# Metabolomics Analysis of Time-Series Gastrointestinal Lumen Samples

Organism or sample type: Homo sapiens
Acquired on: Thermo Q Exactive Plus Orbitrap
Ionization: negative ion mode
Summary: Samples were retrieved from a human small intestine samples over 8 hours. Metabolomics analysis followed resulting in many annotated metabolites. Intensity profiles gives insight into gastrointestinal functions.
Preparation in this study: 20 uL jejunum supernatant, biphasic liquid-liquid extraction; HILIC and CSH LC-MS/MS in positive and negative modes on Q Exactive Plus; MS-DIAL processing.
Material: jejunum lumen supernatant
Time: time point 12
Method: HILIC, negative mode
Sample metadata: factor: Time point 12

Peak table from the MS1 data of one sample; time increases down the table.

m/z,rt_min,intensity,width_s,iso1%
247.0817,5.73,8.2e4,4,28
61.5907,5.74,2.1e5,2,-
570.3088,5.74,7.6e4,3,53
132.8663,5.74,5.5e5,3,-
134.8635,5.74,3.9e5,35,-
241.1183,5.74,2.5e5,5,13
111.0296,5.74,2.3e5,17,-
116.9269,5.74,2.1e5,6,-
351.0922,5.74,1.2e5,3,13
305.0868,5.74,8.4e4,4,15
194.0445,5.75,3.2e5,3,10
65.0129,5.75,1.6e5,3,-
297.1180,5.76,3.6e5,3,14
572.3249,5.76,2.3e5,2,31
287.0893,5.76,1.7e5,3,10
647.3786,5.76,1.6e5,3,40
640.3688,5.76,9.6e4,2,42
493.2430,5.76,7.9e4,3,32
61.9868,5.76,1.7e5,4,-
527.3143,5.76,8.3e4,2,-
287.6188,5.76,9.1e4,3,42
526.2826,5.77,9.6e4,5,-
112.9840,5.77,2.9e5,6,-
129.0177,5.77,1.1e5,5,-
140.9845,5.77,8.2e4,9,-
132.8662,5.77,4.7e5,1,-
115.9191,5.77,1.9e5,18,-
313.1315,5.77,1.1e5,2,20
328.1609,5.77,9.3e4,2,-
591.3524,5.78,2.3e5,2,39
611.3684,5.78,1.0e5,2,33
551.3209,5.78,1.0e5,3,34
553.2276,5.78,1.0e5,2,32
464.3002,5.78,5.9e5,3,-
482.2921,5.80,6.2e5,2,28
620.3029,5.80,4.9e5,3,32
307.6262,5.80,3.9e5,2,28
162.8376,5.80,3.8e5,3,-
62.4724,5.80,3.2e5,2,-
70.1548,5.80,3.1e5,2,-
607.3098,5.80,2.0e5,2,30
584.2318,5.80,2.0e5,4,31
70.1561,5.80,1.9e5,2,-
255.8211,5.80,1.7e5,3,-
505.2780,5.80,1.7e5,2,55
195.8096,5.80,1.3e5,3,-
169.8324,5.80,1.3e5,3,-
134.8930,5.80,1.3e5,3,-
164.8346,5.80,1.3e5,3,-
140.5622,5.80,1.1e5,2,-
70.2802,5.80,1.0e5,2,-
62.4735,5.80,9.7e4,2,-
262.6194,5.80,9.5e4,3,18
635.3392,5.80,8.3e4,2,-
62.5839,5.80,7.7e4,2,-
160.8404,5.81,4.2e5,3,-
560.2341,5.81,3.5e5,2,46
301.6261,5.81,2.9e5,2,34
293.0868,5.81,2.6e5,3,12
257.8181,5.81,1.8e5,3,-
577.2606,5.81,1.7e5,2,-
547.1806,5.81,1.6e5,3,32
197.8066,5.81,1.5e5,3,-
606.2877,5.81,1.2e5,3,-
167.8352,5.81,1.1e5,3,-
339.0918,5.81,1.0e5,3,12
284.0225,5.81,9.0e4,5,15
527.2118,5.82,2.2e5,3,28
114.0293,5.82,9.8e4,3,-
132.8662,5.82,4.7e5,3,-
478.2924,5.82,3.5e5,2,24
112.9840,5.82,2.9e5,1,-
250.0710,5.83,1.1e5,5,-
329.0633,5.83,1.1e5,3,-
211.0712,5.83,1.0e5,6,-
315.1186,5.83,9.2e4,3,-
254.0714,5.83,8.1e4,3,38
116.9269,5.83,2.4e5,4,-
663.3737,5.84,1.7e5,3,43
837.2460,5.84,8.6e4,5,-
65.0129,5.85,2.0e5,7,-
657.3301,5.85,2.3e5,3,36
476.2768,5.85,8.0e4,2,-
509.3103,5.86,3.7e5,4,32
140.9845,5.86,8.6e4,7,-
348.1765,5.86,2.8e5,2,35
452.2769,5.87,4.5e5,2,27
89.0228,5.87,5.1e5,21,-
154.0355,5.87,3.5e5,5,-
100.9320,5.87,3.2e5,5,-
300.6184,5.87,1.8e5,2,35
278.6054,5.88,3.5e5,3,25
116.9269,5.88,2.4e5,4,-
294.6184,5.88,1.3e5,3,37
213.0861,5.88,9.1e4,6,-
355.1662,5.89,5.9e5,3,41
525.2326,5.89,1.2e5,2,29
233.0659,5.89,1.0e5,3,17
542.3142,5.90,4.9e5,3,30
552.3752,5.90,1.6e5,3,31
